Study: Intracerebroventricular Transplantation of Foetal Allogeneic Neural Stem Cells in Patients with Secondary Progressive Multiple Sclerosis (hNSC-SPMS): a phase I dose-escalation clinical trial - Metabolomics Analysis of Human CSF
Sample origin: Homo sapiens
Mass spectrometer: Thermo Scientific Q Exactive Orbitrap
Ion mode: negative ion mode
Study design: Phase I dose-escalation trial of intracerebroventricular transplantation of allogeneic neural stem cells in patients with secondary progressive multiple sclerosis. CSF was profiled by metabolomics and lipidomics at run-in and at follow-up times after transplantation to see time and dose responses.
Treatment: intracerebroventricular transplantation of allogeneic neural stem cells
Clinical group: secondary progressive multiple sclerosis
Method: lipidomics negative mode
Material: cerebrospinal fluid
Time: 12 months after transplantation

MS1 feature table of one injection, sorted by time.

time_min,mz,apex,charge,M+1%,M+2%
1.14,146.965,5.8e4,-,-,-
1.14,168.113,2.7e4,-,-,-
1.14,235.979,1.7e4,-,-,-
1.14,234.872,1.7e4,-,-,-
1.14,399.945,1.6e4,-,-,-
1.14,301.144,1.5e4,-,-,-
1.14,240.136,1.5e4,-,-,-
1.14,154.106,1.3e4,-,-,-
1.14,180.859,1.2e4,-,-,-
1.14,189.979,1.0e4,-,-,-
1.14,158.126,8.0e3,-,-,-
1.14,181.098,8.0e4,-,-,-
1.14,140.071,6.8e4,-,-,-
1.14,202.029,4.3e4,-,-,-
1.14,445.296,2.6e4,-,-,-
1.14,241.156,2.5e4,-,-,-
1.14,144.066,1.8e4,-,-,-
1.14,285.027,1.3e4,-,-,-
1.15,165.102,2.6e4,-,-,-
1.15,299.051,1.7e4,-,-,-
1.15,222.317,1.5e4,-,-,-
1.15,305.023,1.5e4,-,-,-
1.15,159.055,1.4e4,-,-,-
1.15,183.138,1.1e4,-,-,-
1.15,238.156,2.2e4,-,-,-
1.15,143.990,1.9e4,-,-,-
1.15,447.082,1.8e4,-,-,-
1.15,277.167,1.7e4,-,-,-
1.15,219.007,1.5e4,-,-,-
1.15,204.940,1.1e4,-,-,-
1.16,238.671,7.3e4,-,-,-
1.16,160.892,6.1e4,-,-,-
1.16,262.156,4.0e4,-,-,-
1.16,507.223,1.8e4,-,-,-
1.16,237.871,1.8e4,-,-,-
1.16,238.870,1.8e4,-,-,-
1.16,182.118,1.1e4,-,-,-
1.16,204.078,1.0e4,-,-,-
1.17,162.892,7.6e4,-,-,-
1.17,140.071,7.3e4,-,-,-
1.17,158.081,2.3e4,-,-,-
1.17,499.090,1.8e4,-,-,-
1.17,178.061,1.5e4,-,-,-
1.17,270.215,1.5e4,-,-,-
1.17,218.129,1.4e4,-,-,-
1.17,509.118,1.1e4,-,-,-
1.17,149.071,9.6e4,-,-,-
1.17,183.113,9.1e4,-,-,-
1.17,163.087,8.6e4,-,-,-
1.17,138.055,3.2e4,-,-,-
1.17,216.114,2.4e4,-,-,-
1.17,235.145,2.2e4,-,-,-
1.17,254.151,2.2e4,-,-,-
1.17,301.167,2.0e4,-,-,-
1.17,288.181,2.0e4,-,-,-
1.17,144.102,1.7e4,-,-,-
1.17,214.098,1.5e4,-,-,-
1.17,191.128,1.4e4,-,-,-
1.17,290.151,1.3e4,-,-,-
1.17,292.167,1.2e4,-,-,-
1.17,187.098,1.2e4,-,-,-
1.18,157.035,3.9e4,-,-,-
1.18,148.076,3.8e4,-,-,-
1.18,203.904,1.3e4,-,-,-
1.18,226.120,1.3e4,-,-,-
1.18,291.182,1.1e4,-,-,-
1.18,256.866,1.1e4,-,-,-
1.18,182.101,1.0e4,-,-,-
1.18,159.102,9.6e3,-,-,-
1.19,431.123,3.0e4,-,-,-
1.19,301.006,2.9e4,-,-,-
1.19,216.124,2.3e4,-,-,-
1.19,233.129,2.2e4,-,-,-
1.19,168.066,2.1e4,-,-,-
1.19,595.121,2.0e4,-,-,-
1.19,142.086,1.5e4,-,-,-
1.19,175.061,1.5e4,-,-,-
1.19,239.872,1.2e4,-,-,-
1.19,170.093,1.1e4,-,-,-
1.19,176.092,9.9e3,-,-,-
1.19,151.069,8.9e3,-,-,-
1.19,225.160,2.1e4,-,-,-
1.19,191.019,9.6e3,-,-,-
1.19,184.117,9.4e3,-,-,-
1.20,164.082,8.8e4,-,-,-
1.20,177.102,4.0e4,-,-,-
1.20,202.903,2.0e4,-,-,-
1.20,298.177,1.7e4,-,-,-
1.20,247.120,1.6e4,-,-,-
1.20,243.135,1.5e4,-,-,-
1.20,268.166,1.4e4,-,-,-
1.20,201.103,1.2e4,-,-,-
1.20,251.151,1.2e4,-,-,-
1.20,251.115,9.6e3,-,-,-
1.21,207.113,5.9e4,-,-,-
1.21,279.172,1.7e4,-,-,-
1.21,142.040,1.3e4,-,-,-
1.21,315.192,1.1e4,-,-,-
1.21,128.034,9.7e3,-,-,-
1.21,147.066,9.3e3,-,-,-
